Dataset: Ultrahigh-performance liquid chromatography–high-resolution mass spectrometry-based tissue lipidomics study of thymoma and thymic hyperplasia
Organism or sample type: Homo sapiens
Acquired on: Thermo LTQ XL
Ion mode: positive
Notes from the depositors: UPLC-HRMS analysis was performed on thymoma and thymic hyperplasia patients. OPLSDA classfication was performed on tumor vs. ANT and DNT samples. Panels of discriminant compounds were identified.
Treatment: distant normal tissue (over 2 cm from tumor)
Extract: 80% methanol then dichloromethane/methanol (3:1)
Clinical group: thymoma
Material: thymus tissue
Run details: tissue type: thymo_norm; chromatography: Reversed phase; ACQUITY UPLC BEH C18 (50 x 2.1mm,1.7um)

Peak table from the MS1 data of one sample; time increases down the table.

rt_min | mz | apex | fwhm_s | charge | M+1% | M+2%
15.21 | 857.717 | 6.1e3 | 10 | 1 | 38 | -
15.21 | 429.471 | 6.1e3 | 15 | - | - | -
15.21 | 836.650 | 5.6e3 | 7 | - | - | -
15.21 | 190.106 | 4.2e3 | 52 | - | - | -
15.23 | 684.612 | 4.4e4 | 12 | 1 | 44 | 8
15.23 | 642.602 | 3.2e4 | 30 | 1 | 29 | 8
15.23 | 880.714 | 1.5e4 | 10 | - | - | -
15.23 | 930.773 | 1.3e4 | 33 | 1 | 79 | -
15.23 | 238.095 | 1.1e4 | 107 | - | - | -
15.23 | 912.762 | 1.0e4 | 24 | 1 | 57 | -
15.23 | 940.795 | 8.7e3 | 23 | - | - | -
15.23 | 804.682 | 8.1e3 | 9 | - | - | -
15.23 | 958.806 | 7.5e3 | 19 | - | - | -
15.23 | 786.635 | 7.5e3 | 8 | - | - | -
15.23 | 788.680 | 6.9e3 | 6 | - | - | -
15.23 | 429.422 | 6.9e3 | 12 | - | - | -
15.23 | 812.651 | 6.2e3 | 19 | 1 | 58 | -
15.23 | 878.742 | 6.1e3 | 25 | - | - | -
15.23 | 116.081 | 5.5e3 | 29 | - | - | -
15.23 | 754.655 | 5.3e3 | 15 | - | - | -
15.23 | 822.718 | 5.2e3 | 29 | - | - | -
15.23 | 151.061 | 4.4e3 | 75 | - | - | -
15.23 | 239.148 | 3.9e3 | 12 | - | - | -
15.25 | 608.633 | 8.6e3 | 7 | 1 | 43 | 30
15.25 | 670.632 | 7.8e3 | 31 | 1 | 48 | -
15.25 | 596.596 | 7.0e3 | 30 | - | - | -
15.25 | 663.531 | 4.8e3 | 35 | - | - | -
15.25 | 679.707 | 4.6e3 | 12 | - | - | -
15.25 | 151.035 | 4.6e3 | 6 | - | - | -
15.25 | 123.091 | 3.8e3 | 29 | - | - | -
15.26 | 712.643 | 1.6e4 | 16 | - | - | -
15.26 | 856.713 | 1.1e4 | 16 | - | - | -
15.26 | 647.557 | 1.0e4 | 29 | 1 | 49 | -
15.26 | 338.323 | 5.5e3 | 11 | - | - | -
15.26 | 909.713 | 5.5e3 | 21 | 1 | 80 | -
15.26 | 919.735 | 5.4e3 | 20 | - | - | -
15.26 | 174.128 | 5.4e3 | 18 | - | - | -
15.26 | 689.567 | 5.0e3 | 15 | - | - | -
15.28 | 634.649 | 4.7e4 | 7 | 1 | 38 | -
15.28 | 384.361 | 1.6e4 | 10 | - | - | -
15.28 | 941.798 | 4.9e3 | 27 | - | - | -
15.29 | 213.005 | 5.7e3 | 74 | - | - | -
15.31 | 710.628 | 3.5e4 | 13 | 1 | 48 | -
15.31 | 741.599 | 9.8e3 | 8 | 1 | 47 | -
15.31 | 757.574 | 7.1e3 | 8 | - | - | -
15.31 | 102.130 | 6.3e3 | 16 | - | - | -
15.31 | 168.123 | 5.7e3 | 25 | - | - | -
15.31 | 384.375 | 5.6e3 | 10 | - | - | -
15.31 | 812.668 | 4.3e3 | 20 | - | - | -
15.31 | 880.761 | 4.0e3 | 9 | - | - | -
15.33 | 764.675 | 4.8e4 | 8 | 1 | 41 | 10
15.33 | 846.291 | 1.5e4 | 21 | 1 | 69 | 48
15.33 | 886.747 | 9.4e3 | 32 | 1 | 72 | -
15.33 | 676.659 | 6.8e3 | 15 | - | - | -
15.33 | 429.372 | 6.1e3 | 26 | - | - | -
15.33 | 384.316 | 5.1e3 | 45 | - | - | -
15.34 | 872.708 | 9.6e3 | 14 | - | - | -
15.34 | 384.369 | 8.0e3 | 59 | - | - | -
15.34 | 429.376 | 6.3e3 | 6 | - | - | -
15.34 | 966.304 | 5.2e3 | 13 | - | - | -
15.34 | 429.434 | 4.6e3 | 15 | - | - | -
15.36 | 846.693 | 9.2e3 | 12 | 1 | 43 | -
15.36 | 673.630 | 4.0e3 | 7 | - | - | -
15.36 | 922.724 | 3.8e3 | 14 | - | - | -
15.38 | 980.275 | 6.2e3 | 13 | 1 | 91 | 77
15.39 | 695.701 | 9.6e3 | 7 | 1 | 46 | -
15.39 | 632.632 | 6.4e3 | 8 | 1 | 57 | -
15.39 | 141.113 | 6.1e3 | 19 | - | - | -
15.39 | 806.685 | 6.1e3 | 10 | 1 | 44 | -
15.39 | 873.711 | 6.0e3 | 15 | - | - | -
15.39 | 429.463 | 5.4e3 | 8 | - | - | -
15.39 | 229.199 | 4.5e3 | 76 | - | - | -
15.39 | 793.630 | 4.4e3 | 12 | - | - | -
15.39 | 338.318 | 4.0e3 | 33 | - | - | -
15.39 | 767.614 | 4.0e3 | 15 | - | - | -
15.41 | 762.659 | 4.2e4 | 12 | 1 | 51 | -
15.41 | 843.729 | 2.8e4 | 12 | 1 | 41 | 13
15.41 | 916.795 | 2.7e4 | 40 | 1 | 61 | -
15.41 | 790.691 | 2.2e4 | 10 | 1 | 40 | -
15.41 | 914.779 | 2.0e4 | 40 | - | - | -
15.41 | 198.215 | 1.2e4 | 17 | - | - | -
15.41 | 672.624 | 8.0e3 | 8 | - | - | -
15.41 | 836.733 | 6.2e3 | 48 | 1 | 69 | -
15.41 | 856.724 | 4.0e3 | 9 | - | - | -
15.41 | 898.723 | 4.0e3 | 16 | 1 | 76 | -
15.41 | 384.389 | 3.8e3 | 15 | - | - | -
15.43 | 788.675 | 3.7e4 | 12 | 1 | 47 | -
15.43 | 385.361 | 5.4e3 | 32 | - | - | -
15.43 | 138.091 | 4.4e3 | 56 | - | - | -
15.44 | 889.767 | 1.4e4 | 40 | - | - | -
15.44 | 385.363 | 5.1e3 | 16 | - | - | -
15.44 | 783.589 | 4.6e3 | 17 | - | - | -
15.44 | 384.303 | 4.0e3 | 12 | - | - | -
15.46 | 384.337 | 2.3e4 | 19 | - | - | -
15.46 | 915.782 | 1.3e4 | 33 | - | - | -
15.46 | 830.661 | 1.1e4 | 9 | 1 | 55 | -
15.46 | 907.777 | 9.4e3 | 47 | - | - | -
15.46 | 942.810 | 9.1e3 | 21 | - | - | -
15.46 | 893.718 | 5.6e3 | 30 | 1 | 81 | -
15.46 | 139.050 | 4.1e3 | 40 | - | - | -
15.46 | 279.094 | 3.9e3 | 21 | - | - | -
15.48 | 151.035 | 4.8e3 | 10 | - | - | -
15.49 | 814.691 | 4.5e4 | 8 | - | - | -
15.49 | 842.722 | 1.6e4 | 11 | - | - | -
15.49 | 429.454 | 4.5e3 | 6 | - | - | -
15.49 | 819.646 | 4.2e3 | 8 | - | - | -
15.51 | 932.790 | 2.1e4 | 37 | 1 | 51 | -
15.51 | 122.096 | 1.9e4 | 130 | - | - | -
15.51 | 862.748 | 1.2e4 | 48 | 1 | 63 | -
15.51 | 724.642 | 5.0e3 | 8 | - | - | -
15.51 | 867.703 | 4.3e3 | 42 | - | - | -
15.51 | 832.700 | 4.2e3 | 13 | - | - | -
15.51 | 131.118 | 4.1e3 | 45 | - | - | -
15.51 | 117.102 | 3.9e3 | 55 | - | - | -
15.52 | 429.393 | 1.1e4 | 11 | - | - | -
15.52 | 458.439 | 8.1e3 | 25 | - | - | -
15.52 | 434.323 | 6.9e3 | 74 | - | - | -
15.52 | 943.813 | 6.6e3 | 20 | - | - | -
15.52 | 385.339 | 6.1e3 | 11 | - | - | -
15.52 | 835.619 | 5.7e3 | 12 | - | - | -
15.52 | 471.451 | 4.9e3 | 69 | - | - | -
15.54 | 888.764 | 2.6e4 | 38 | - | - | -
15.54 | 144.102 | 5.5e3 | 6 | - | - | -
15.54 | 123.091 | 4.9e3 | 22 | - | - | -
15.54 | 648.561 | 4.7e3 | 27 | - | - | -
15.54 | 921.752 | 4.5e3 | 15 | 1 | 53 | -
15.56 | 457.399 | 7.6e3 | 57 | - | - | -
15.56 | 750.659 | 7.3e3 | 10 | 1 | 50 | -
15.56 | 428.389 | 4.6e3 | 19 | - | - | -
15.57 | 189.102 | 5.0e4 | 412 | - | - | -
15.57 | 920.822 | 4.5e3 | 9 | - | - | -
15.59 | 407.332 | 4.8e4 | 137 | - | - | -
15.59 | 935.808 | 6.1e3 | 37 | - | - | -
15.59 | 664.659 | 5.1e3 | 16 | - | - | -
15.59 | 284.295 | 4.2e3 | 109 | - | - | -
15.59 | 384.384 | 4.0e3 | 7 | - | - | -
15.61 | 841.710 | 8.7e3 | 10 | - | - | -
15.61 | 200.085 | 7.8e3 | 9 | - | - | -
15.61 | 460.268 | 4.7e3 | 63 | - | - | -
15.62 | 960.821 | 5.5e3 | 62 | - | - | -
15.62 | 864.781 | 4.8e3 | 18 | - | - | -
15.62 | 136.061 | 4.5e3 | 45 | - | - | -
15.62 | 869.742 | 4.0e3 | 10 | - | - | -
15.64 | 866.721 | 8.8e3 | 20 | 1 | 73 | -
15.64 | 913.666 | 7.0e3 | 6 | - | - | -
15.64 | 209.154 | 5.1e3 | 56 | - | - | -
15.66 | 892.738 | 4.3e4 | 9 | 1 | 65 | -
15.66 | 920.309 | 2.3e4 | 16 | 1 | 75 | 48
15.66 | 920.769 | 2.0e4 | 6 | 1 | 51 | -
15.67 | 840.706 | 1.3e4 | 14 | - | - | -
15.67 | 897.693 | 7.3e3 | 7 | - | - | -
15.67 | 413.265 | 7.0e3 | 40 | - | - | -
15.67 | 200.080 | 6.6e3 | 4 | - | - | -
15.67 | 733.572 | 4.6e3 | 8 | - | - | -
15.67 | 429.372 | 4.5e3 | 14 | - | - | -
15.67 | 760.592 | 4.3e3 | 12 | - | - | -
15.69 | 712.645 | 6.1e4 | 9 | 1 | 40 | 9
15.69 | 766.691 | 4.2e4 | 10 | 1 | 41 | -
15.69 | 743.615 | 9.8e3 | 9 | - | - | -
15.69 | 429.451 | 5.7e3 | 10 | - | - | -
15.69 | 717.598 | 5.1e3 | 13 | 1 | 54 | -
15.71 | 205.086 | 1.1e4 | 66 | - | - | -
15.71 | 385.340 | 6.2e3 | 54 | - | - | -
15.71 | 265.144 | 4.9e3 | 104 | - | - | -
15.72 | 759.587 | 9.3e3 | 6 | - | - | -
15.72 | 832.714 | 4.7e3 | 13 | - | - | -
15.72 | 922.777 | 4.1e3 | 12 | - | - | -
15.72 | 1054.295 | 4.1e3 | 14 | 1 | 99 | 82
15.74 | 769.630 | 1.7e4 | 9 | 1 | 45 | -
15.74 | 908.791 | 5.5e3 | 16 | 1 | 71 | -
15.74 | 776.674 | 5.3e3 | 22 | - | - | -
15.74 | 809.704 | 4.3e3 | 7 | - | - | -
15.74 | 898.754 | 3.9e3 | 10 | - | - | -
15.76 | 785.604 | 1.4e4 | 10 | 1 | 49 | -
15.76 | 429.393 | 1.1e4 | 36 | - | - | -
15.76 | 837.735 | 4.1e3 | 6 | - | - | -
15.77 | 795.645 | 1.5e4 | 11 | - | - | -
15.77 | 429.418 | 1.2e4 | 14 | - | - | -
15.77 | 384.375 | 5.7e3 | 6 | - | - | -
15.77 | 385.336 | 4.9e3 | 6 | - | - | -
15.77 | 867.782 | 4.9e3 | 14 | - | - | -
15.79 | 198.210 | 1.2e4 | 10 | - | - | -
15.79 | 324.217 | 1.1e4 | 72 | - | - | -
15.79 | 200.081 | 8.5e3 | 14 | - | - | -
15.79 | 172.133 | 6.8e3 | 5 | - | - | -
15.79 | 923.320 | 5.1e3 | 6 | - | - | -
15.81 | 103.131 | 5.9e4 | 318 | - | - | -
15.81 | 918.811 | 2.8e4 | 39 | 1 | 69 | -
15.82 | 821.661 | 2.6e4 | 10 | 1 | 65 | 15
15.82 | 837.635 | 2.3e4 | 9 | 1 | 59 | -
15.82 | 811.619 | 1.2e4 | 11 | 1 | 43 | -
15.82 | 944.827 | 1.1e4 | 26 | 1 | 76 | -
15.82 | 152.071 | 7.0e3 | 25 | - | - | -
15.82 | 144.102 | 6.6e3 | 9 | - | - | -
15.82 | 200.078 | 6.4e3 | 4 | - | - | -
15.82 | 796.648 | 5.9e3 | 13 | - | - | -
15.82 | 471.415 | 4.3e3 | 80 | - | - | -
15.84 | 384.336 | 1.8e4 | 19 | - | - | -
15.84 | 338.332 | 1.4e4 | 12 | - | - | -
15.84 | 429.445 | 7.0e3 | 10 | - | - | -
